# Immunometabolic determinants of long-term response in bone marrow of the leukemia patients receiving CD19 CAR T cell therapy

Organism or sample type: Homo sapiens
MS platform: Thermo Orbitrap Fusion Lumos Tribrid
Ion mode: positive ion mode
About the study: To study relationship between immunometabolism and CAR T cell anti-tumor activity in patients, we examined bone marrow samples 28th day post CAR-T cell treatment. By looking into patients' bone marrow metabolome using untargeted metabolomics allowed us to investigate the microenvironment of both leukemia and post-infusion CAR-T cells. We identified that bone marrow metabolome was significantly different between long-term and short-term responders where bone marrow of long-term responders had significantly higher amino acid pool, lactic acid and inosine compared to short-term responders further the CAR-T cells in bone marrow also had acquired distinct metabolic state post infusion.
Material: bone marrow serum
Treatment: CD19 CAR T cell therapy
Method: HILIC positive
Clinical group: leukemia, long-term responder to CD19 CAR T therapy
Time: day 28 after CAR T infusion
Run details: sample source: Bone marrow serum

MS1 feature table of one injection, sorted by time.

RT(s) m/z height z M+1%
81 595.493 3.3e6 1 48
81 253.253 3.0e6 1 18
81 277.216 3.0e6 1 17
81 467.373 2.8e6 1 32
81 433.368 2.6e6 1 33
81 435.347 2.5e6 1 28
81 399.251 2.5e6 - -
81 245.226 2.3e6 1 16
81 391.357 2.3e6 1 37
81 579.497 2.3e6 1 34
81 612.519 2.3e6 1 39
81 559.472 2.2e6 1 34
81 124.087 2.0e6 - -
81 614.535 2.0e6 1 43
81 405.373 1.9e6 1 30
82 279.232 1.5e7 1 18
82 251.201 2.8e6 1 20
82 575.467 2.8e6 1 40
82 118.065 2.1e6 - -
82 95.085 2.1e6 - -
82 91.054 2.0e6 - -
82 577.482 6.6e6 1 37
82 465.357 2.2e6 1 28
83 264.160 6.3e7 - -
83 122.096 7.8e6 - -
84 521.420 1.2e7 1 31
84 503.409 2.5e6 1 38
84 539.431 2.4e6 1 40
84 519.404 2.1e6 1 45
85 107.049 2.4e6 - -
86 146.060 3.1e6 1 14
86 191.998 3.0e6 - -
86 581.239 2.9e6 1 42
86 130.065 3.4e6 - -
86 372.259 2.0e6 - -
87 175.087 9.4e6 1 12
87 285.123 6.4e6 1 19
87 122.096 5.7e6 - -
89 100.076 1.2e8 1 6
90 100.076 5.9e7 1 12
91 125.107 7.0e6 1 8
91 122.096 4.5e6 - -
93 195.123 1.9e6 1 10
95 74.096 2.2e6 - -
95 181.072 1.3e7 1 8
95 218.092 1.1e7 1 11
95 145.076 5.5e6 1 9
96 123.055 1.9e7 1 7
96 357.279 1.4e7 1 28
96 83.060 2.5e6 - -
99 522.355 1.2e7 1 29
99 125.107 4.2e6 - -
99 544.339 2.9e6 - -
101 185.128 1.2e7 1 9
101 126.091 2.0e6 1 8
102 74.096 2.5e6 1 6
106 124.087 3.5e6 - -
108 130.065 2.1e6 - -
110 122.096 5.0e6 - -
111 83.060 1.9e6 - -
113 130.065 2.8e6 - -
119 221.092 9.2e6 - -
119 153.066 7.1e6 1 8
119 122.096 5.3e6 - -
119 191.082 2.5e6 - -
119 300.134 2.4e6 1 18
121 154.050 2.0e6 1 10
122 125.107 2.7e6 - -
126 252.020 5.5e6 - -
126 122.096 5.2e6 - -
127 269.099 3.0e6 - -
128 125.107 2.9e6 - -
129 122.096 5.3e6 - -
133 125.107 3.2e6 - -
133 532.251 2.2e6 - -
133 74.096 2.4e6 - -
136 122.096 5.3e6 - -
138 362.151 6.7e7 1 19
142 122.096 4.9e6 - -
142 218.092 1.9e7 1 12
142 145.076 6.1e6 1 10
152 74.096 2.7e6 - -
152 83.060 2.3e6 - -
152 210.993 2.6e6 - -
153 124.087 3.2e6 1 7
153 173.071 2.2e6 - -
155 74.096 2.7e6 - -
175 83.060 1.9e6 - -
176 782.569 2.2e7 1 49
177 122.096 5.6e6 - -
177 102.128 2.0e6 - -
178 125.107 2.6e6 - -
180 74.096 3.2e6 - -
180 780.553 2.3e6 1 46
181 122.096 5.9e6 - -
183 784.584 1.9e7 - -
183 74.096 3.2e6 - -
183 788.611 2.9e6 1 38
186 786.599 1.5e7 1 42
186 785.588 9.0e6 - -
